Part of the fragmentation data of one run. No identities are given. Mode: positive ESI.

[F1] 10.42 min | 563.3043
563.3018|100%; 561.3915|19%; 226.9488|19%; 535.2776|16%; 362.9239|14%; 534.2622|12%; 158.9634|12%; 448.2078|11%; 447.2158|11%; 435.2505|10%

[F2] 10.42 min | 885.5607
885.5499|100%; 657.3434|24%; 631.3260|23%; 311.2580|15%; 226.9489|13%; 158.9658|12%; 632.3911|10%; 782.5348|10%; 632.3383|10%; 237.2215|9%

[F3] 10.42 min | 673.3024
673.2958|100%; 537.2286|38%; 671.4032|30%; 302.1541|20%; 538.2259|16%; 671.5177|16%; 561.2854|15%; 600.2759|15%; 656.2828|15%; 226.9617|15%

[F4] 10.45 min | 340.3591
340.3565|100%; 338.3393|8%; 299.8922|5%; 338.1330|5%; 273.1343|5%; 321.2277|5%; 301.1216|4%; 337.2717|4%

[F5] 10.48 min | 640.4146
640.4075|100%; 638.5048|51%; 569.3102|30%; 637.5264|29%; 358.2653|28%; 371.1572|27%; 402.7647|26%; 591.2612|25%; 226.9544|25%; 378.2152|25%

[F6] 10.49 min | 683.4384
683.4368|100%; 536.2397|8%; 667.6136|7%; 507.8263|7%; 642.0269|7%; 179.1473|7%; 228.2318|6%; 311.0789|6%; 452.2693|6%; 628.9074|6%

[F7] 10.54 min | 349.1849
349.1834|100%; 347.1703|11%; 347.3914|7%; 318.1646|6%; 146.0275|6%; 347.2171|6%; 250.8667|6%; 306.1429|5%; 274.8052|5%; 347.2632|5%

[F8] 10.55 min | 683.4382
683.4329|100%; 679.9609|12%; 613.3441|11%; 680.4885|11%; 232.1062|10%; 332.2147|9%; 426.2899|9%; 308.9910|9%; 162.0812|9%; 492.1408|9%

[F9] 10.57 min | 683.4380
683.4319|100%; 613.3416|26%; 681.3568|13%; 414.7803|11%; 320.8733|10%; 252.8721|10%; 597.2831|10%; 238.2191|9%; 500.2222|9%; 190.9007|9%

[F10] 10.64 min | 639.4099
639.4101|100%; 569.3109|8%; 566.8806|8%; 355.1883|7%; 336.9283|7%; 303.9697|7%; 292.2354|6%; 364.2839|6%; 636.2257|6%; 568.9294|6%

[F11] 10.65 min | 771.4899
771.4840|100%; 226.9511|70%; 498.9039|41%; 158.9640|27%; 566.8843|23%; 430.9126|22%; 227.9557|17%; 702.8767|15%; 362.9322|13%; 566.9753|13%

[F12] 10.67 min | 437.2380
437.2369|100%; 435.2109|15%; 394.7461|13%; 395.2550|10%; 184.8938|9%; 434.2830|8%; 273.0949|8%; 404.7523|8%; 159.1926|7%; 300.9927|7%

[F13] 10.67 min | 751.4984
226.9480|100%; 709.3757|97%; 747.8386|78%; 158.9632|66%; 456.8412|66%; 683.4194|57%; 558.2983|54%; 424.7862|51%; 547.3624|51%; 510.0038|49%

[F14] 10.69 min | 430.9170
226.9522|100%; 429.3185|34%; 429.1762|16%; 158.9645|10%; 282.9074|10%; 90.9842|9%; 252.8658|8%; 197.0346|8%; 167.0416|8%; 245.1122|8%

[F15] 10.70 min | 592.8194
173.0774|100%; 456.8351|58%; 252.8753|56%; 421.1930|56%; 524.8326|51%; 526.3031|49%; 589.4445|48%; 589.4991|48%; 590.4188|48%; 589.9224|42%

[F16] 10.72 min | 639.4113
639.4103|100%; 637.2719|14%; 569.3145|11%; 413.3068|10%; 597.8727|10%; 268.9999|10%; 377.0209|9%; 243.1132|9%; 567.3228|9%; 449.2705|9%

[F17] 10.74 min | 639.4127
639.4096|100%; 362.9310|10%; 226.9518|10%; 569.3461|10%; 245.8794|9%; 553.2996|9%; 249.1860|8%; 144.0906|7%; 240.1059|7%; 363.9237|7%

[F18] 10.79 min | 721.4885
721.4862|100%; 718.8151|27%; 495.2937|23%; 719.8203|23%; 496.2985|20%; 430.9162|16%; 717.4287|15%; 247.2092|11%; 684.9354|10%; 106.9512|10%

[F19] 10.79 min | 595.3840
595.3837|100%; 593.5464|29%; 525.2831|19%; 158.9680|18%; 252.8759|16%; 246.1132|16%; 320.8629|15%; 226.9480|15%; 526.3071|12%; 205.1624|11%

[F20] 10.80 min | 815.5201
815.5142|100%; 226.9519|19%; 227.9553|18%; 591.4880|15%; 200.9537|14%; 813.5233|13%; 362.9254|13%; 339.3035|12%; 490.3106|12%; 430.9080|11%

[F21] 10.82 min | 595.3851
595.3818|100%; 593.5392|20%; 525.2872|19%; 184.8858|14%; 226.9524|11%; 362.9269|11%; 593.3581|10%; 185.8892|9%; 331.1735|8%; 446.4637|7%

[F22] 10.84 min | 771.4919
771.4847|100%; 226.9493|68%; 498.8996|60%; 566.8881|56%; 430.9164|53%; 362.9283|31%; 634.8754|17%; 158.9611|17%; 431.9165|13%; 701.3979|12%

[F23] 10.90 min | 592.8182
525.2864|100%; 589.4363|54%; 320.8720|47%; 252.8774|39%; 157.0530|36%; 391.1431|36%; 455.3078|31%; 133.1083|31%; 388.8592|30%; 578.5882|30%

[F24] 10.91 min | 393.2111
393.2100|100%; 158.9687|5%; 362.1873|5%; 226.9564|5%; 187.0625|4%; 390.3729|4%; 258.8223|4%; 198.9813|4%; 93.9506|4%; 255.9391|4%

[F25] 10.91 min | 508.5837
508.5856|100%; 441.3010|10%; 489.7290|9%; 226.9564|9%; 284.3492|8%; 480.5348|8%; 98.0967|8%; 256.2963|8%; 442.3054|8%; 210.1214|7%

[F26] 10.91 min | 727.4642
727.4597|100%; 657.3862|12%; 320.8630|9%; 297.2383|8%; 226.9510|7%; 660.8012|7%; 725.1703|7%; 725.2292|7%; 253.8768|7%; 292.8285|7%

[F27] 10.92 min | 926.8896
494.5666|100%; 226.9522|49%; 495.5705|28%; 496.5697|16%; 508.5908|16%; 265.9695|15%; 662.5536|13%; 363.9466|12%; 734.1645|12%; 634.8957|11%

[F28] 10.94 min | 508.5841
508.5809|100%; 441.3040|13%; 506.5678|8%; 352.8171|8%; 442.2959|8%; 506.2991|7%; 437.2367|7%; 306.8931|7%; 506.3394|6%; 230.1123|6%

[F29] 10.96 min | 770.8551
226.9510|100%; 498.9001|46%; 430.9111|38%; 768.5691|33%; 362.9263|30%; 634.8780|25%; 158.9623|23%; 227.9554|20%; 288.1772|17%; 324.2278|15%

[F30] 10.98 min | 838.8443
226.9514|100%; 566.8934|28%; 702.8760|24%; 634.8750|18%; 498.8995|17%; 430.9131|16%; 362.9192|15%; 438.5039|15%; 495.5950|13%; 772.5024|13%

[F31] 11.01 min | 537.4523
537.4481|100%; 535.3191|58%; 265.9647|53%; 494.5271|34%; 158.9646|21%; 226.9544|21%; 534.5140|17%; 495.5336|16%; 534.3936|16%; 401.9375|14%

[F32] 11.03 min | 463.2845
463.2888|100%; 226.9533|62%; 158.9633|27%; 393.2074|22%; 461.3128|19%; 294.9370|16%; 460.2714|14%; 460.4240|13%; 311.2132|12%; 428.2236|11%

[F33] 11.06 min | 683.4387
683.4349|100%; 226.9511|20%; 321.2319|16%; 681.4675|16%; 158.9640|14%; 613.3480|13%; 453.7866|10%; 614.3566|10%; 284.2682|10%; 385.2615|10%

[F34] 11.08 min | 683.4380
683.4329|100%; 320.2130|12%; 226.9472|11%; 613.3397|10%; 681.3915|9%; 432.2892|9%; 417.9356|8%; 653.2258|8%; 227.1299|8%; 437.3065|8%

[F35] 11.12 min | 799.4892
226.9513|100%; 227.1991|43%; 796.6213|40%; 660.8059|36%; 797.6049|33%; 796.5115|31%; 242.9205|29%; 799.4870|26%; 524.8245|24%; 787.0188|22%

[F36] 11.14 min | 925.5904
925.5876|100%; 226.9544|30%; 495.5630|21%; 494.5683|18%; 922.0117|16%; 671.3663|15%; 362.9339|12%; 923.0142|10%; 763.5179|10%; 860.5649|9%

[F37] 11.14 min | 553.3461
551.3553|100%; 497.2808|91%; 498.2802|41%; 551.6325|25%; 550.6271|15%; 551.8310|14%; 550.5862|11%; 553.3459|10%; 129.9859|9%; 551.4283|7%

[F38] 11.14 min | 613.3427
613.3407|100%; 355.0728|63%; 611.1898|29%; 401.9954|27%; 610.1760|24%; 611.4045|20%; 221.0851|19%; 356.0724|18%; 320.8614|18%; 284.0539|16%

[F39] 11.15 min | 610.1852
355.0724|100%; 610.1833|79%; 356.0686|77%; 281.0543|68%; 158.9622|62%; 608.6629|58%; 607.8578|48%; 608.3887|47%; 266.9979|45%; 221.0861|43%

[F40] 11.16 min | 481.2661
481.2612|100%; 441.2955|34%; 209.0396|8%; 393.2635|7%; 478.5106|6%; 165.1000|6%; 312.1893|6%; 112.0217|5%; 155.0689|5%; 242.2847|5%

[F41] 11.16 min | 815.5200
815.5107|100%; 813.4933|24%; 812.5314|17%; 813.5897|15%; 812.6215|14%; 813.3024|13%; 368.2568|12%; 531.1274|12%; 736.2836|11%; 495.5677|11%

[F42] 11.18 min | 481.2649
481.2602|100%; 441.2972|10%; 175.9546|9%; 209.0434|7%; 395.1410|6%; 379.3579|6%; 441.3654|6%; 289.1883|5%; 185.1886|5%; 228.2654|5%

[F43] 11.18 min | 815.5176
815.5124|100%; 226.9525|22%; 430.9115|19%; 813.4550|16%; 228.9512|14%; 798.5618|13%; 493.8415|13%; 813.5865|13%; 162.9411|12%; 813.5361|12%

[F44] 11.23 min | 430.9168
226.9510|100%; 429.3205|21%; 158.9642|18%; 294.9314|11%; 415.2506|11%; 362.9259|10%; 347.8624|6%; 182.9018|6%; 222.1307|5%; 295.9697|5%

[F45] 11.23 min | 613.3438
613.3381|100%; 611.1813|27%; 221.0848|23%; 147.0624|21%; 610.1826|19%; 609.3709|18%; 611.4063|17%; 355.0707|16%; 356.0724|16%; 610.3971|15%

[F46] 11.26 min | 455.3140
455.3124|100%; 453.5218|19%; 452.5238|14%; 419.7610|11%; 342.2655|11%; 452.8082|11%; 453.8061|11%; 331.0659|10%; 453.2346|9%; 393.1854|9%

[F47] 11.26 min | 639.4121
639.4080|100%; 569.3101|18%; 226.9553|17%; 122.0994|12%; 636.4733|10%; 313.1849|9%; 327.1873|9%; 571.3116|9%; 570.3105|9%; 637.3909|8%

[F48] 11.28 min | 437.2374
437.2355|100%; 320.8622|14%; 435.3358|9%; 242.2910|8%; 173.0782|7%; 171.0732|6%; 402.7650|6%; 214.2608|6%; 252.8815|5%; 165.0235|5%

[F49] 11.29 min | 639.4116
639.4064|100%; 313.1765|20%; 569.3133|17%; 637.3889|12%; 327.1906|10%; 130.0015|8%; 278.9942|6%; 636.4390|6%; 171.1070|6%; 287.1510|6%

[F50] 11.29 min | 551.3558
551.3563|100%; 481.2643|22%; 549.4695|8%; 226.9561|8%; 155.0655|8%; 200.9735|8%; 374.9053|7%; 188.0651|7%; 254.2823|7%; 283.2588|7%

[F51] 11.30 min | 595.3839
595.3799|100%; 251.1966|21%; 525.2799|19%; 362.9243|17%; 526.3010|15%; 593.5454|14%; 184.8902|12%; 477.3023|11%; 167.1516|11%; 98.8624|10%

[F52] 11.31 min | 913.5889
913.5811|100%; 495.5652|23%; 494.5615|20%; 226.9526|20%; 657.3444|15%; 469.3318|14%; 659.3538|14%; 660.3657|12%; 265.9601|11%; 910.6118|10%

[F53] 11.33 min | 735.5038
735.5062|100%; 226.9512|36%; 362.9278|31%; 430.9137|26%; 158.9653|25%; 509.3077|18%; 733.4188|16%; 325.2282|14%; 408.2473|13%; 733.5168|12%

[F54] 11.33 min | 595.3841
595.3835|100%; 525.2927|18%; 593.3629|14%; 593.5435|11%; 526.2942|10%; 492.5397|9%; 592.6335|8%; 340.0013|8%; 325.2040|8%; 210.1185|7%

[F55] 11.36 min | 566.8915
226.9512|100%; 158.9636|81%; 362.9248|73%; 565.3375|34%; 294.9382|29%; 363.9303|22%; 520.5898|21%; 359.8774|21%; 260.1693|21%; 282.3162|21%

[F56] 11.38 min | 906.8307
226.9519|100%; 903.5714|35%; 770.8516|33%; 904.5696|31%; 362.9261|28%; 566.8941|24%; 494.5641|19%; 634.8721|19%; 294.9352|18%; 430.9174|17%

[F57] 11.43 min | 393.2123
393.2102|100%; 158.9658|15%; 226.9499|9%; 391.1948|6%; 125.0953|6%; 354.9477|5%; 387.9974|4%; 391.2817|4%; 328.0023|4%; 333.2678|4%

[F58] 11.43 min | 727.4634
727.4598|100%; 725.4848|16%; 226.9542|14%; 724.4968|14%; 592.8160|11%; 723.5037|11%; 320.8636|10%; 656.3999|10%; 158.9659|10%; 348.1785|9%

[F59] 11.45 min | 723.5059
723.5056|100%; 495.2954|32%; 719.8216|22%; 469.2795|21%; 173.0786|13%; 362.9216|11%; 657.3539|10%; 345.0180|10%; 686.4311|10%; 720.7395|10%

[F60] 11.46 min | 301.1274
301.1270|100%; 211.1208|11%; 171.0163|9%; 185.8884|8%; 299.1826|8%; 183.1740|7%; 299.3558|7%; 299.2146|7%; 184.8850|6%

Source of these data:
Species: Cyanobacteria
Instrument: maXis
Preparation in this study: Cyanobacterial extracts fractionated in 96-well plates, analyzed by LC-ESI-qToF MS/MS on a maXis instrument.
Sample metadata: method: LC-ESI-qToF MS/MS, maXis
Data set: Cyanobacteria
Accession: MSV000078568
